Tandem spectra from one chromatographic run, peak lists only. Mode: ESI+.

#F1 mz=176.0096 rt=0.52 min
<data>
<ion mz="76.999" intensity="20"/>
<ion mz="77.988" intensity="14"/>
<ion mz="86.003" intensity="30"/>
<ion mz="86.993" intensity="13"/>
<ion mz="87.876" intensity="9"/>
<ion mz="95.010" intensity="100"/>
<ion mz="95.999" intensity="23"/>
<ion mz="104.015" intensity="37"/>
<ion mz="116.007" intensity="38"/>
<ion mz="125.011" intensity="15"/>
</data>

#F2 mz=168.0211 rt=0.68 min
<data>
<ion mz="91.983" intensity="16"/>
<ion mz="100.002" intensity="100"/>
<ion mz="100.995" intensity="29"/>
<ion mz="101.998" intensity="35"/>
<ion mz="108.016" intensity="20"/>
<ion mz="109.007" intensity="37"/>
<ion mz="110.011" intensity="26"/>
<ion mz="111.005" intensity="14"/>
<ion mz="138.017" intensity="27"/>
<ion mz="138.990" intensity="14"/>
</data>

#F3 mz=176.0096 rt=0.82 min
<data>
<ion mz="77.987" intensity="14"/>
<ion mz="86.003" intensity="46"/>
<ion mz="86.992" intensity="14"/>
<ion mz="87.997" intensity="9"/>
<ion mz="95.009" intensity="100"/>
<ion mz="96.008" intensity="15"/>
<ion mz="97.993" intensity="9"/>
<ion mz="104.013" intensity="73"/>
<ion mz="116.004" intensity="17"/>
<ion mz="125.010" intensity="21"/>
</data>

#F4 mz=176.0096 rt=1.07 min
<data>
<ion mz="86.002" intensity="100"/>
<ion mz="86.990" intensity="11"/>
<ion mz="94.881" intensity="14"/>
<ion mz="95.007" intensity="94"/>
<ion mz="95.999" intensity="12"/>
<ion mz="97.994" intensity="12"/>
<ion mz="104.013" intensity="47"/>
<ion mz="107.002" intensity="10"/>
<ion mz="116.005" intensity="17"/>
<ion mz="146.006" intensity="27"/>
</data>

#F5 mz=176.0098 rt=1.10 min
<data>
<ion mz="86.005" intensity="27"/>
<ion mz="86.991" intensity="26"/>
<ion mz="95.009" intensity="100"/>
<ion mz="95.111" intensity="6"/>
<ion mz="95.995" intensity="7"/>
<ion mz="104.014" intensity="31"/>
<ion mz="116.006" intensity="13"/>
<ion mz="125.014" intensity="17"/>
<ion mz="134.978" intensity="7"/>
<ion mz="146.006" intensity="22"/>
</data>

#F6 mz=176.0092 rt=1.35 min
<data>
<ion mz="76.999" intensity="8"/>
<ion mz="86.005" intensity="30"/>
<ion mz="87.933" intensity="8"/>
<ion mz="95.010" intensity="100"/>
<ion mz="96.009" intensity="13"/>
<ion mz="104.014" intensity="62"/>
<ion mz="107.003" intensity="14"/>
<ion mz="116.005" intensity="75"/>
<ion mz="125.010" intensity="19"/>
<ion mz="146.009" intensity="31"/>
</data>

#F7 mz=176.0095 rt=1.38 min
<data>
<ion mz="77.000" intensity="14"/>
<ion mz="86.003" intensity="19"/>
<ion mz="86.997" intensity="8"/>
<ion mz="95.009" intensity="100"/>
<ion mz="104.013" intensity="20"/>
<ion mz="108.993" intensity="8"/>
<ion mz="115.892" intensity="9"/>
<ion mz="116.007" intensity="9"/>
<ion mz="116.997" intensity="7"/>
<ion mz="125.016" intensity="9"/>
</data>

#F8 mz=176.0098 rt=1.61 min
<data>
<ion mz="86.004" intensity="57"/>
<ion mz="95.009" intensity="100"/>
<ion mz="95.998" intensity="25"/>
<ion mz="97.004" intensity="8"/>
<ion mz="104.016" intensity="55"/>
<ion mz="105.014" intensity="14"/>
<ion mz="109.989" intensity="9"/>
<ion mz="116.006" intensity="46"/>
<ion mz="125.011" intensity="15"/>
<ion mz="146.007" intensity="32"/>
</data>

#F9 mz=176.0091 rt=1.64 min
<data>
<ion mz="79.021" intensity="7"/>
<ion mz="86.004" intensity="56"/>
<ion mz="86.997" intensity="22"/>
<ion mz="87.923" intensity="5"/>
<ion mz="95.009" intensity="100"/>
<ion mz="103.987" intensity="11"/>
<ion mz="104.013" intensity="43"/>
<ion mz="116.006" intensity="38"/>
<ion mz="118.002" intensity="5"/>
<ion mz="121.981" intensity="9"/>
</data>

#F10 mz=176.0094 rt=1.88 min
<data>
<ion mz="76.998" intensity="13"/>
<ion mz="85.978" intensity="10"/>
<ion mz="86.002" intensity="32"/>
<ion mz="86.996" intensity="14"/>
<ion mz="95.009" intensity="100"/>
<ion mz="97.002" intensity="11"/>
<ion mz="104.014" intensity="47"/>
<ion mz="107.000" intensity="14"/>
<ion mz="116.007" intensity="41"/>
<ion mz="125.009" intensity="8"/>
</data>

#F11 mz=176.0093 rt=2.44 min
<data>
<ion mz="86.004" intensity="47"/>
<ion mz="86.993" intensity="10"/>
<ion mz="95.008" intensity="100"/>
<ion mz="96.006" intensity="10"/>
<ion mz="104.015" intensity="52"/>
<ion mz="107.991" intensity="9"/>
<ion mz="116.006" intensity="41"/>
<ion mz="125.010" intensity="29"/>
<ion mz="137.004" intensity="9"/>
<ion mz="146.009" intensity="12"/>
</data>

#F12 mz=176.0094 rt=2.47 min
<data>
<ion mz="86.004" intensity="22"/>
<ion mz="86.986" intensity="6"/>
<ion mz="88.001" intensity="11"/>
<ion mz="94.986" intensity="6"/>
<ion mz="95.009" intensity="100"/>
<ion mz="95.998" intensity="10"/>
<ion mz="99.977" intensity="6"/>
<ion mz="109.989" intensity="7"/>
<ion mz="116.005" intensity="33"/>
<ion mz="125.009" intensity="8"/>
</data>

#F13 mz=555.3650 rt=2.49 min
<data>
<ion mz="96.083" intensity="8"/>
<ion mz="122.059" intensity="38"/>
<ion mz="138.091" intensity="28"/>
<ion mz="153.091" intensity="10"/>
<ion mz="166.086" intensity="30"/>
<ion mz="183.111" intensity="8"/>
<ion mz="198.113" intensity="65"/>
<ion mz="215.139" intensity="100"/>
<ion mz="216.142" intensity="9"/>
<ion mz="555.370" intensity="24"/>
</data>

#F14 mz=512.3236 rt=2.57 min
<data>
<ion mz="86.054" intensity="8"/>
<ion mz="87.040" intensity="21"/>
<ion mz="102.055" intensity="14"/>
<ion mz="144.102" intensity="100"/>
<ion mz="145.108" intensity="11"/>
<ion mz="152.074" intensity="9"/>
<ion mz="157.109" intensity="9"/>
<ion mz="195.069" intensity="9"/>
<ion mz="274.061" intensity="10"/>
<ion mz="329.197" intensity="10"/>
</data>

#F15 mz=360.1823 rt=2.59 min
<data>
<ion mz="130.064" intensity="8"/>
<ion mz="144.079" intensity="9"/>
<ion mz="150.052" intensity="6"/>
<ion mz="202.121" intensity="10"/>
<ion mz="212.072" intensity="6"/>
<ion mz="245.180" intensity="16"/>
<ion mz="277.166" intensity="6"/>
<ion mz="288.116" intensity="6"/>
<ion mz="331.161" intensity="7"/>
<ion mz="360.181" intensity="100"/>
</data>

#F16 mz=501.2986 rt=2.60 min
<data>
<ion mz="149.119" intensity="36"/>
<ion mz="176.144" intensity="8"/>
<ion mz="228.140" intensity="6"/>
<ion mz="287.177" intensity="61"/>
<ion mz="288.181" intensity="32"/>
<ion mz="289.185" intensity="7"/>
<ion mz="437.247" intensity="12"/>
<ion mz="469.272" intensity="100"/>
<ion mz="470.279" intensity="27"/>
<ion mz="501.298" intensity="44"/>
</data>

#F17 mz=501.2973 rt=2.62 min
<data>
<ion mz="147.107" intensity="11"/>
<ion mz="149.121" intensity="31"/>
<ion mz="150.122" intensity="9"/>
<ion mz="176.142" intensity="10"/>
<ion mz="287.177" intensity="100"/>
<ion mz="288.184" intensity="62"/>
<ion mz="437.244" intensity="15"/>
<ion mz="469.274" intensity="100"/>
<ion mz="470.278" intensity="35"/>
<ion mz="501.297" intensity="43"/>
</data>

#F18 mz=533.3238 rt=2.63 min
<data>
<ion mz="149.120" intensity="15"/>
<ion mz="287.177" intensity="15"/>
<ion mz="302.177" intensity="16"/>
<ion mz="319.204" intensity="12"/>
<ion mz="320.210" intensity="12"/>
<ion mz="469.271" intensity="11"/>
<ion mz="484.273" intensity="33"/>
<ion mz="501.300" intensity="100"/>
<ion mz="502.303" intensity="31"/>
<ion mz="533.327" intensity="100"/>
</data>

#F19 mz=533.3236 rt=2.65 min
<data>
<ion mz="149.120" intensity="25"/>
<ion mz="287.176" intensity="18"/>
<ion mz="302.177" intensity="23"/>
<ion mz="319.204" intensity="14"/>
<ion mz="320.210" intensity="17"/>
<ion mz="469.272" intensity="12"/>
<ion mz="484.273" intensity="32"/>
<ion mz="501.299" intensity="100"/>
<ion mz="502.303" intensity="27"/>
<ion mz="533.326" intensity="80"/>
</data>

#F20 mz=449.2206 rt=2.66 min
<data>
<ion mz="159.081" intensity="12"/>
<ion mz="187.074" intensity="13"/>
<ion mz="201.089" intensity="11"/>
<ion mz="215.111" intensity="27"/>
<ion mz="257.117" intensity="22"/>
<ion mz="271.101" intensity="20"/>
<ion mz="317.141" intensity="100"/>
<ion mz="318.143" intensity="16"/>
<ion mz="345.136" intensity="28"/>
<ion mz="403.214" intensity="12"/>
</data>

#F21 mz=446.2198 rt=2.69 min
<data>
<ion mz="245.177" intensity="3"/>
<ion mz="270.110" intensity="2"/>
<ion mz="327.184" intensity="7"/>
<ion mz="328.191" intensity="7"/>
<ion mz="344.187" intensity="13"/>
<ion mz="372.180" intensity="4"/>
<ion mz="386.197" intensity="12"/>
<ion mz="387.202" intensity="3"/>
<ion mz="404.209" intensity="5"/>
<ion mz="446.220" intensity="100"/>
</data>

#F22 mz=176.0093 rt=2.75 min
<data>
<ion mz="86.003" intensity="41"/>
<ion mz="86.992" intensity="9"/>
<ion mz="95.010" intensity="100"/>
<ion mz="95.999" intensity="6"/>
<ion mz="104.014" intensity="49"/>
<ion mz="116.005" intensity="37"/>
<ion mz="116.999" intensity="5"/>
<ion mz="118.996" intensity="5"/>
<ion mz="125.010" intensity="22"/>
<ion mz="146.009" intensity="8"/>
</data>

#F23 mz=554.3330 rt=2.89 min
<data>
<ion mz="109.100" intensity="34"/>
<ion mz="140.070" intensity="95"/>
<ion mz="155.072" intensity="54"/>
<ion mz="182.081" intensity="45"/>
<ion mz="200.090" intensity="47"/>
<ion mz="213.125" intensity="50"/>
<ion mz="214.107" intensity="73"/>
<ion mz="247.133" intensity="100"/>
<ion mz="294.167" intensity="48"/>
<ion mz="324.217" intensity="42"/>
</data>

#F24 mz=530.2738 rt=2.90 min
<data>
<ion mz="180.069" intensity="4"/>
<ion mz="192.102" intensity="13"/>
<ion mz="193.084" intensity="7"/>
<ion mz="211.084" intensity="9"/>
<ion mz="246.898" intensity="4"/>
<ion mz="332.187" intensity="14"/>
<ion mz="333.177" intensity="4"/>
<ion mz="416.100" intensity="5"/>
<ion mz="500.267" intensity="9"/>
<ion mz="530.270" intensity="100"/>
</data>

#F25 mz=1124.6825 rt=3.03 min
<data>
<ion mz="161.096" intensity="6"/>
<ion mz="214.108" intensity="6"/>
<ion mz="261.148" intensity="100"/>
<ion mz="262.152" intensity="16"/>
<ion mz="294.172" intensity="6"/>
<ion mz="324.220" intensity="5"/>
<ion mz="504.297" intensity="14"/>
<ion mz="522.308" intensity="6"/>
<ion mz="536.325" intensity="8"/>
<ion mz="554.335" intensity="7"/>
</data>

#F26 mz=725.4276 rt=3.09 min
<data>
<ion mz="119.086" intensity="5"/>
<ion mz="133.101" intensity="21"/>
<ion mz="139.039" intensity="100"/>
<ion mz="140.042" intensity="7"/>
<ion mz="189.165" intensity="22"/>
<ion mz="190.165" intensity="7"/>
<ion mz="201.166" intensity="7"/>
<ion mz="327.196" intensity="23"/>
<ion mz="363.217" intensity="74"/>
<ion mz="364.217" intensity="7"/>
</data>

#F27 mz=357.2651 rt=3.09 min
<data>
<ion mz="81.069" intensity="25"/>
<ion mz="93.069" intensity="22"/>
<ion mz="95.086" intensity="25"/>
<ion mz="119.085" intensity="48"/>
<ion mz="121.100" intensity="100"/>
<ion mz="123.080" intensity="31"/>
<ion mz="149.130" intensity="18"/>
<ion mz="179.139" intensity="30"/>
<ion mz="197.153" intensity="30"/>
<ion mz="235.169" intensity="38"/>
</data>

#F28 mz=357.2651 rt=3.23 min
<data>
<ion mz="109.102" intensity="15"/>
<ion mz="119.087" intensity="19"/>
<ion mz="121.102" intensity="100"/>
<ion mz="125.094" intensity="28"/>
<ion mz="151.148" intensity="13"/>
<ion mz="177.130" intensity="14"/>
<ion mz="179.143" intensity="18"/>
<ion mz="189.167" intensity="16"/>
<ion mz="197.157" intensity="49"/>
<ion mz="253.183" intensity="37"/>
</data>

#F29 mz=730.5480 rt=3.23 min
<data>
<ion mz="119.086" intensity="25"/>
<ion mz="121.102" intensity="32"/>
<ion mz="141.055" intensity="29"/>
<ion mz="179.146" intensity="25"/>
<ion mz="197.148" intensity="32"/>
<ion mz="253.181" intensity="49"/>
<ion mz="271.192" intensity="55"/>
<ion mz="329.213" intensity="47"/>
<ion mz="365.232" intensity="100"/>
<ion mz="366.241" intensity="58"/>
</data>

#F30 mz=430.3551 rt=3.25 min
<data>
<ion mz="93.071" intensity="9"/>
<ion mz="95.085" intensity="12"/>
<ion mz="107.086" intensity="10"/>
<ion mz="236.201" intensity="8"/>
<ion mz="334.315" intensity="22"/>
<ion mz="352.322" intensity="73"/>
<ion mz="353.326" intensity="13"/>
<ion mz="370.334" intensity="100"/>
<ion mz="371.341" intensity="16"/>
<ion mz="430.354" intensity="31"/>
</data>

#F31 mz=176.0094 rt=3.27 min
<data>
<ion mz="86.003" intensity="28"/>
<ion mz="86.992" intensity="26"/>
<ion mz="95.010" intensity="100"/>
<ion mz="104.014" intensity="39"/>
<ion mz="104.035" intensity="7"/>
<ion mz="109.984" intensity="7"/>
<ion mz="113.022" intensity="7"/>
<ion mz="116.007" intensity="26"/>
<ion mz="125.011" intensity="25"/>
<ion mz="133.055" intensity="7"/>
</data>

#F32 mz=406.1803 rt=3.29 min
<data>
<ion mz="232.054" intensity="12"/>
<ion mz="258.067" intensity="10"/>
<ion mz="274.064" intensity="14"/>
<ion mz="302.097" intensity="17"/>
<ion mz="338.175" intensity="10"/>
<ion mz="346.157" intensity="100"/>
<ion mz="347.161" intensity="16"/>
<ion mz="375.160" intensity="38"/>
<ion mz="376.164" intensity="15"/>
<ion mz="406.180" intensity="87"/>
</data>

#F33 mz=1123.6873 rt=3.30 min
<data>
<ion mz="334.311" intensity="20"/>
<ion mz="352.323" intensity="21"/>
<ion mz="394.327" intensity="27"/>
<ion mz="510.345" intensity="47"/>
<ion mz="552.358" intensity="30"/>
<ion mz="553.358" intensity="13"/>
<ion mz="570.366" intensity="73"/>
<ion mz="571.363" intensity="15"/>
<ion mz="588.378" intensity="100"/>
<ion mz="589.380" intensity="28"/>
</data>

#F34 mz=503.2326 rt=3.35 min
<data>
<ion mz="72.080" intensity="11"/>
<ion mz="114.091" intensity="33"/>
<ion mz="232.051" intensity="6"/>
<ion mz="302.131" intensity="31"/>
<ion mz="415.217" intensity="100"/>
<ion mz="416.183" intensity="6"/>
<ion mz="416.222" intensity="21"/>
<ion mz="417.212" intensity="7"/>
<ion mz="461.228" intensity="7"/>
<ion mz="503.234" intensity="49"/>
</data>

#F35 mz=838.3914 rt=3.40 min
<data>
<ion mz="346.158" intensity="100"/>
<ion mz="347.162" intensity="18"/>
<ion mz="348.157" intensity="17"/>
<ion mz="349.151" intensity="10"/>
<ion mz="356.185" intensity="3"/>
<ion mz="374.154" intensity="3"/>
<ion mz="392.164" intensity="6"/>
<ion mz="434.176" intensity="86"/>
<ion mz="435.180" intensity="18"/>
<ion mz="436.171" intensity="13"/>
</data>

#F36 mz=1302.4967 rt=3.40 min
<data>
<ion mz="346.157" intensity="86"/>
<ion mz="347.161" intensity="22"/>
<ion mz="348.156" intensity="30"/>
<ion mz="349.155" intensity="6"/>
<ion mz="392.162" intensity="7"/>
<ion mz="394.160" intensity="2"/>
<ion mz="434.174" intensity="100"/>
<ion mz="435.178" intensity="29"/>
<ion mz="436.173" intensity="32"/>
<ion mz="437.175" intensity="7"/>
</data>

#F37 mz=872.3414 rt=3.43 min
<data>
<ion mz="346.159" intensity="29"/>
<ion mz="347.159" intensity="19"/>
<ion mz="348.155" intensity="100"/>
<ion mz="349.156" intensity="45"/>
<ion mz="350.158" intensity="12"/>
<ion mz="434.170" intensity="8"/>
<ion mz="435.177" intensity="10"/>
<ion mz="436.168" intensity="71"/>
<ion mz="437.176" intensity="36"/>
<ion mz="438.181" intensity="12"/>
</data>

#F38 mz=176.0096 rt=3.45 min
<data>
<ion mz="76.999" intensity="6"/>
<ion mz="86.003" intensity="32"/>
<ion mz="86.989" intensity="6"/>
<ion mz="95.009" intensity="100"/>
<ion mz="95.998" intensity="11"/>
<ion mz="98.999" intensity="5"/>
<ion mz="104.017" intensity="43"/>
<ion mz="116.005" intensity="27"/>
<ion mz="125.011" intensity="15"/>
<ion mz="146.007" intensity="9"/>
</data>

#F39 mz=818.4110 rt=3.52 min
<data>
<ion mz="201.149" intensity="6"/>
<ion mz="230.080" intensity="11"/>
<ion mz="231.086" intensity="4"/>
<ion mz="284.162" intensity="6"/>
<ion mz="300.160" intensity="17"/>
<ion mz="301.154" intensity="5"/>
<ion mz="328.151" intensity="9"/>
<ion mz="329.153" intensity="4"/>
<ion mz="360.179" intensity="100"/>
<ion mz="361.181" intensity="16"/>
</data>

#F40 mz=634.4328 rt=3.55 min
<data>
<ion mz="70.063" intensity="43"/>
<ion mz="81.069" intensity="10"/>
<ion mz="93.070" intensity="11"/>
<ion mz="127.040" intensity="10"/>
<ion mz="142.122" intensity="99"/>
<ion mz="267.157" intensity="16"/>
<ion mz="389.232" intensity="21"/>
<ion mz="602.404" intensity="100"/>
<ion mz="603.410" intensity="32"/>
<ion mz="634.438" intensity="37"/>
</data>

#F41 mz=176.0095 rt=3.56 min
<data>
<ion mz="86.003" intensity="20"/>
<ion mz="86.993" intensity="8"/>
<ion mz="95.009" intensity="100"/>
<ion mz="95.998" intensity="10"/>
<ion mz="96.940" intensity="7"/>
<ion mz="99.004" intensity="6"/>
<ion mz="104.014" intensity="44"/>
<ion mz="109.988" intensity="7"/>
<ion mz="116.004" intensity="52"/>
<ion mz="125.010" intensity="15"/>
</data>

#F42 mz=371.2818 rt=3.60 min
<data>
<ion mz="107.085" intensity="31"/>
<ion mz="119.087" intensity="62"/>
<ion mz="121.099" intensity="100"/>
<ion mz="149.094" intensity="61"/>
<ion mz="161.137" intensity="62"/>
<ion mz="179.140" intensity="24"/>
<ion mz="189.165" intensity="64"/>
<ion mz="197.151" intensity="62"/>
<ion mz="235.173" intensity="46"/>
<ion mz="253.179" intensity="33"/>
</data>

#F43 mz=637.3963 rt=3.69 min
<data>
<ion mz="83.050" intensity="12"/>
<ion mz="95.084" intensity="10"/>
<ion mz="121.067" intensity="10"/>
<ion mz="127.038" intensity="13"/>
<ion mz="131.084" intensity="10"/>
<ion mz="133.102" intensity="10"/>
<ion mz="147.082" intensity="9"/>
<ion mz="189.126" intensity="11"/>
<ion mz="300.160" intensity="100"/>
<ion mz="301.160" intensity="9"/>
</data>

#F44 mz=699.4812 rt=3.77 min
<data>
<ion mz="231.172" intensity="2"/>
<ion mz="275.163" intensity="2"/>
<ion mz="317.245" intensity="100"/>
<ion mz="318.248" intensity="16"/>
<ion mz="361.236" intensity="77"/>
<ion mz="362.238" intensity="13"/>
</data>

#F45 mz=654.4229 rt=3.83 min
<data>
<ion mz="107.085" intensity="45"/>
<ion mz="109.063" intensity="33"/>
<ion mz="119.086" intensity="70"/>
<ion mz="133.101" intensity="54"/>
<ion mz="135.116" intensity="42"/>
<ion mz="145.100" intensity="40"/>
<ion mz="159.115" intensity="50"/>
<ion mz="311.233" intensity="50"/>
<ion mz="411.288" intensity="100"/>
<ion mz="483.348" intensity="40"/>
</data>

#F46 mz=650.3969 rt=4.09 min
<data>
<ion mz="445.293" intensity="11"/>
<ion mz="446.299" intensity="7"/>
<ion mz="463.297" intensity="3"/>
<ion mz="485.322" intensity="5"/>
<ion mz="589.375" intensity="3"/>
<ion mz="613.375" intensity="2"/>
<ion mz="631.384" intensity="21"/>
<ion mz="632.392" intensity="14"/>
<ion mz="633.397" intensity="3"/>
<ion mz="650.402" intensity="100"/>
</data>

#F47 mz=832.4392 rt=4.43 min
<data>
<ion mz="251.126" intensity="3"/>
<ion mz="325.163" intensity="7"/>
<ion mz="439.236" intensity="19"/>
<ion mz="440.232" intensity="7"/>
<ion mz="529.252" intensity="3"/>
<ion mz="530.265" intensity="3"/>
<ion mz="553.301" intensity="9"/>
<ion mz="554.305" intensity="7"/>
<ion mz="667.380" intensity="10"/>
<ion mz="832.444" intensity="100"/>
</data>

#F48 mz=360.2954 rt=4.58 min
<data>
<ion mz="79.020" intensity="100"/>
<ion mz="81.071" intensity="6"/>
<ion mz="83.085" intensity="5"/>
<ion mz="95.089" intensity="6"/>
<ion mz="109.103" intensity="8"/>
<ion mz="123.118" intensity="6"/>
<ion mz="247.239" intensity="14"/>
<ion mz="266.256" intensity="12"/>
<ion mz="282.281" intensity="53"/>
<ion mz="283.284" intensity="9"/>
</data>

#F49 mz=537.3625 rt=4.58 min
<data>
<ion mz="105.070" intensity="23"/>
<ion mz="109.101" intensity="71"/>
<ion mz="133.100" intensity="16"/>
<ion mz="145.102" intensity="14"/>
<ion mz="157.102" intensity="16"/>
<ion mz="159.078" intensity="14"/>
<ion mz="163.115" intensity="19"/>
<ion mz="174.141" intensity="13"/>
<ion mz="209.119" intensity="15"/>
<ion mz="537.362" intensity="100"/>
</data>

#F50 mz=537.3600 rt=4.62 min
<data>
<ion mz="91.056" intensity="15"/>
<ion mz="109.102" intensity="38"/>
<ion mz="110.072" intensity="19"/>
<ion mz="119.086" intensity="16"/>
<ion mz="127.040" intensity="12"/>
<ion mz="131.086" intensity="22"/>
<ion mz="145.101" intensity="13"/>
<ion mz="147.077" intensity="15"/>
<ion mz="231.175" intensity="14"/>
<ion mz="537.360" intensity="100"/>
</data>

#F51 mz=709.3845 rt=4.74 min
<data>
<ion mz="79.020" intensity="37"/>
<ion mz="97.067" intensity="7"/>
<ion mz="129.090" intensity="76"/>
<ion mz="157.086" intensity="100"/>
<ion mz="173.157" intensity="8"/>
<ion mz="229.141" intensity="15"/>
<ion mz="271.156" intensity="80"/>
<ion mz="272.159" intensity="11"/>
<ion mz="343.211" intensity="6"/>
<ion mz="385.223" intensity="28"/>
</data>

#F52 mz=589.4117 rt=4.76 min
<data>
<ion mz="101.023" intensity="5"/>
<ion mz="107.082" intensity="5"/>
<ion mz="109.064" intensity="100"/>
<ion mz="109.100" intensity="15"/>
<ion mz="110.068" intensity="16"/>
<ion mz="133.078" intensity="5"/>
<ion mz="165.084" intensity="5"/>
<ion mz="183.104" intensity="5"/>
<ion mz="229.168" intensity="5"/>
<ion mz="389.301" intensity="4"/>
</data>

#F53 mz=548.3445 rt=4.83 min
<data>
<ion mz="70.072" intensity="7"/>
<ion mz="87.079" intensity="4"/>
<ion mz="129.091" intensity="100"/>
<ion mz="157.086" intensity="94"/>
<ion mz="158.095" intensity="7"/>
<ion mz="171.108" intensity="4"/>
<ion mz="271.152" intensity="43"/>
<ion mz="285.178" intensity="3"/>
<ion mz="385.232" intensity="3"/>
<ion mz="433.211" intensity="3"/>
</data>

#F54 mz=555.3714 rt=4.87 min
<data>
<ion mz="109.102" intensity="100"/>
<ion mz="119.086" intensity="51"/>
<ion mz="127.038" intensity="76"/>
<ion mz="133.102" intensity="55"/>
<ion mz="137.098" intensity="62"/>
<ion mz="147.120" intensity="49"/>
<ion mz="163.117" intensity="51"/>
<ion mz="173.095" intensity="44"/>
<ion mz="261.145" intensity="46"/>
<ion mz="537.354" intensity="52"/>
</data>

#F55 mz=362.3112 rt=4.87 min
<data>
<ion mz="79.020" intensity="28"/>
<ion mz="102.091" intensity="4"/>
<ion mz="153.960" intensity="4"/>
<ion mz="172.167" intensity="3"/>
<ion mz="193.884" intensity="3"/>
<ion mz="270.893" intensity="3"/>
<ion mz="280.871" intensity="3"/>
<ion mz="284.295" intensity="100"/>
<ion mz="285.300" intensity="15"/>
<ion mz="325.317" intensity="2"/>
</data>

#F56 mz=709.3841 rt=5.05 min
<data>
<ion mz="79.021" intensity="27"/>
<ion mz="97.064" intensity="10"/>
<ion mz="129.092" intensity="95"/>
<ion mz="130.097" intensity="9"/>
<ion mz="157.087" intensity="100"/>
<ion mz="257.137" intensity="37"/>
<ion mz="271.154" intensity="40"/>
<ion mz="272.130" intensity="9"/>
<ion mz="385.214" intensity="11"/>
<ion mz="476.362" intensity="9"/>
</data>

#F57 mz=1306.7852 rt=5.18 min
<data>
<ion mz="129.091" intensity="87"/>
<ion mz="130.097" intensity="9"/>
<ion mz="143.106" intensity="8"/>
<ion mz="157.086" intensity="87"/>
<ion mz="171.101" intensity="9"/>
<ion mz="271.155" intensity="58"/>
<ion mz="385.224" intensity="27"/>
<ion mz="662.418" intensity="100"/>
<ion mz="663.418" intensity="25"/>
<ion mz="667.370" intensity="78"/>
</data>

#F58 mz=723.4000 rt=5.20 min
<data>
<ion mz="79.022" intensity="26"/>
<ion mz="129.091" intensity="100"/>
<ion mz="130.094" intensity="15"/>
<ion mz="157.087" intensity="95"/>
<ion mz="171.102" intensity="5"/>
<ion mz="271.155" intensity="81"/>
<ion mz="272.158" intensity="9"/>
<ion mz="362.191" intensity="5"/>
<ion mz="385.222" intensity="25"/>
<ion mz="386.238" intensity="9"/>
</data>

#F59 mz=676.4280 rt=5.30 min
<data>
<ion mz="86.107" intensity="2"/>
<ion mz="97.064" intensity="5"/>
<ion mz="143.107" intensity="100"/>
<ion mz="144.112" intensity="5"/>
<ion mz="171.102" intensity="85"/>
<ion mz="172.107" intensity="7"/>
<ion mz="285.172" intensity="35"/>
<ion mz="399.252" intensity="9"/>
<ion mz="426.942" intensity="2"/>
<ion mz="676.429" intensity="26"/>
</data>

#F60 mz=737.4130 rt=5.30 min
<data>
<ion mz="79.022" intensity="29"/>
<ion mz="131.090" intensity="10"/>
<ion mz="143.107" intensity="100"/>
<ion mz="170.914" intensity="11"/>
<ion mz="171.101" intensity="27"/>
<ion mz="172.035" intensity="11"/>
<ion mz="285.178" intensity="12"/>
<ion mz="454.210" intensity="13"/>
<ion mz="472.224" intensity="19"/>
<ion mz="673.576" intensity="10"/>
</data>

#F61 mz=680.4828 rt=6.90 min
<data>
<ion mz="327.078" intensity="20"/>
<ion mz="383.142" intensity="37"/>
<ion mz="439.207" intensity="48"/>
<ion mz="495.269" intensity="82"/>
<ion mz="496.272" intensity="25"/>
<ion mz="551.334" intensity="50"/>
<ion mz="607.391" intensity="70"/>
<ion mz="608.395" intensity="25"/>
<ion mz="663.459" intensity="100"/>
<ion mz="664.464" intensity="32"/>
</data>

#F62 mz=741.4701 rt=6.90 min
<data>
<ion mz="383.146" intensity="23"/>
<ion mz="439.205" intensity="70"/>
<ion mz="440.209" intensity="22"/>
<ion mz="495.267" intensity="88"/>
<ion mz="496.271" intensity="41"/>
<ion mz="551.329" intensity="43"/>
<ion mz="552.333" intensity="20"/>
<ion mz="607.394" intensity="54"/>
<ion mz="663.459" intensity="100"/>
<ion mz="664.459" intensity="16"/>
</data>

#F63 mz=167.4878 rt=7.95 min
<data>
<ion mz="78.013" intensity="53"/>
<ion mz="92.992" intensity="31"/>
<ion mz="100.000" intensity="78"/>
<ion mz="101.998" intensity="94"/>
<ion mz="108.015" intensity="55"/>
<ion mz="109.008" intensity="30"/>
<ion mz="110.012" intensity="51"/>
<ion mz="138.019" intensity="100"/>
<ion mz="138.992" intensity="25"/>
<ion mz="158.939" intensity="24"/>
</data>

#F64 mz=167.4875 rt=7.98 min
<data>
<ion mz="88.023" intensity="18"/>
<ion mz="100.001" intensity="73"/>
<ion mz="101.998" intensity="100"/>
<ion mz="105.961" intensity="14"/>
<ion mz="108.016" intensity="58"/>
<ion mz="109.006" intensity="61"/>
<ion mz="110.011" intensity="15"/>
<ion mz="128.978" intensity="15"/>
<ion mz="134.995" intensity="12"/>
<ion mz="138.990" intensity="18"/>
</data>

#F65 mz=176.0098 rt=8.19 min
<data>
<ion mz="76.988" intensity="5"/>
<ion mz="86.006" intensity="8"/>
<ion mz="86.995" intensity="26"/>
<ion mz="95.009" intensity="100"/>
<ion mz="96.003" intensity="12"/>
<ion mz="97.997" intensity="4"/>
<ion mz="104.013" intensity="42"/>
<ion mz="107.000" intensity="5"/>
<ion mz="116.008" intensity="16"/>
<ion mz="125.010" intensity="21"/>
</data>

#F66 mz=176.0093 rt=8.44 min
<data>
<ion mz="79.023" intensity="11"/>
<ion mz="85.929" intensity="9"/>
<ion mz="86.004" intensity="20"/>
<ion mz="95.009" intensity="100"/>
<ion mz="104.013" intensity="43"/>
<ion mz="108.997" intensity="7"/>
<ion mz="116.007" intensity="25"/>
<ion mz="121.029" intensity="9"/>
<ion mz="125.010" intensity="10"/>
<ion mz="146.012" intensity="7"/>
</data>

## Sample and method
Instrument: Maxis II HD Bruker q-TOF
Run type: standard
Data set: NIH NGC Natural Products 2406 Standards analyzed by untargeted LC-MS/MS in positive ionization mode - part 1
